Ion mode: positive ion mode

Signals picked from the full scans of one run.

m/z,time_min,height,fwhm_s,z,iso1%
613.143,3.86,1.8e2,7,1,30
245.186,3.87,2.2e2,3,-,-
1726.452,3.87,1.5e2,2,-,-
1145.301,3.88,3.6e2,2,-,-
566.156,3.89,4.2e3,3,1,32
547.143,3.89,5.0e2,3,1,31
1129.308,3.89,2.9e2,3,1,56
1693.465,3.89,1.7e2,2,1,91
587.141,3.90,1.8e2,3,1,33
233.087,3.90,9.8e1,3,-,-
1151.287,3.90,9.4e1,3,-,-
566.158,3.91,3.7e3,4,1,36
615.157,3.92,1.8e2,3,-,-
612.165,3.93,5.5e3,3,1,35
449.106,3.93,5.6e2,3,1,23
1221.315,3.93,4.2e2,2,1,60
610.154,3.93,3.3e2,4,-,-
1831.474,3.93,1.7e2,2,1,102
643.154,3.93,1.7e2,4,-,-
664.074,3.93,1.4e2,4,-,-
665.079,3.93,1.4e2,3,1,36
611.743,3.93,1.0e2,2,-,-
1243.299,3.93,9.3e1,3,1,68
609.145,3.94,1.7e2,4,-,-
1274.235,3.94,1.3e2,4,1,94
633.143,3.95,1.9e2,4,1,35
515.141,3.95,1.7e2,2,-,-
640.276,3.97,1.2e2,4,1,40
757.219,3.97,2.7e2,3,1,41
727.203,3.97,1.0e2,4,-,-
727.212,3.98,1.0e2,4,-,-
557.261,3.98,9.6e1,3,-,-
291.177,3.98,9.3e1,3,-,-
422.163,3.99,1.0e2,4,-,-
595.164,4.00,1.1e3,3,1,31
337.054,4.02,2.4e2,3,-,-
209.155,4.03,1.5e2,2,1,16
610.259,4.03,1.1e2,4,-,-
652.809,4.03,2.3e2,2,2,69
245.187,4.06,2.8e2,4,-,-
587.139,4.06,2.1e2,3,1,29
1151.290,4.06,1.3e2,3,-,-
566.158,4.07,3.8e3,3,1,30
547.143,4.07,3.6e2,3,-,-
1129.310,4.07,1.6e2,2,1,66
433.112,4.07,1.0e2,5,-,-
341.079,4.08,2.3e2,5,-,-
727.208,4.08,3.8e2,3,1,38
1068.113,4.08,1.8e2,3,1,83
730.046,4.09,2.7e2,3,1,62
787.229,4.09,1.8e2,3,1,33
699.117,4.09,1.4e2,3,-,-
437.988,4.09,9.5e1,4,1,31
612.160,4.11,1.0e2,4,-,-
450.106,4.12,1.8e3,3,1,26
471.090,4.12,1.0e2,2,-,-
448.100,4.13,2.7e2,3,-,-
431.097,4.13,2.2e2,3,1,31
773.189,4.15,9.6e1,4,-,-
566.155,4.16,5.0e3,4,1,36
1693.455,4.16,4.0e2,3,1,84
1129.305,4.16,4.0e2,4,1,54
567.347,4.16,1.7e2,3,-,-
566.674,4.16,1.4e2,4,-,-
1182.222,4.16,1.3e2,3,1,86
547.144,4.17,7.6e2,4,1,33
587.139,4.17,2.2e2,6,1,33
1151.287,4.17,1.8e2,4,1,59
303.142,4.19,1.2e2,3,1,18
757.225,4.23,1.1e2,4,1,40
634.222,4.23,1.0e2,3,-,-
237.191,4.25,1.1e2,4,-,-
1211.311,4.28,2.0e2,5,-,-
598.889,4.28,1.4e2,4,-,-
596.165,4.29,6.6e3,4,-,-
597.177,4.29,2.9e3,4,-,-
433.111,4.29,1.0e3,4,1,26
595.871,4.29,7.8e2,2,-,-
596.721,4.29,4.8e2,2,-,-
596.911,4.29,3.3e2,2,2,110
598.394,4.29,2.6e2,2,-,-
595.743,4.29,2.6e2,3,-,-
597.709,4.29,2.1e2,3,-,-
1783.492,4.29,1.8e2,3,1,102
1189.324,4.29,1.6e2,3,1,50
598.173,4.30,6.5e2,4,-,-
1242.240,4.30,2.0e2,4,1,97
648.078,4.30,1.8e2,5,-,-
649.089,4.30,1.8e2,4,1,33
636.242,4.30,1.1e2,3,-,-
617.150,4.31,2.7e2,5,1,32
480.220,4.35,1.1e3,3,1,28
741.204,4.36,1.5e2,3,-,-
779.187,4.38,1.5e2,3,1,41
395.093,4.38,1.3e2,3,-,-
758.201,4.39,4.2e3,3,1,32
565.153,4.39,5.9e2,3,1,35
179.070,4.39,1.7e2,3,-,-
566.166,4.40,1.6e2,5,1,28
1513.388,4.40,1.1e2,2,-,-
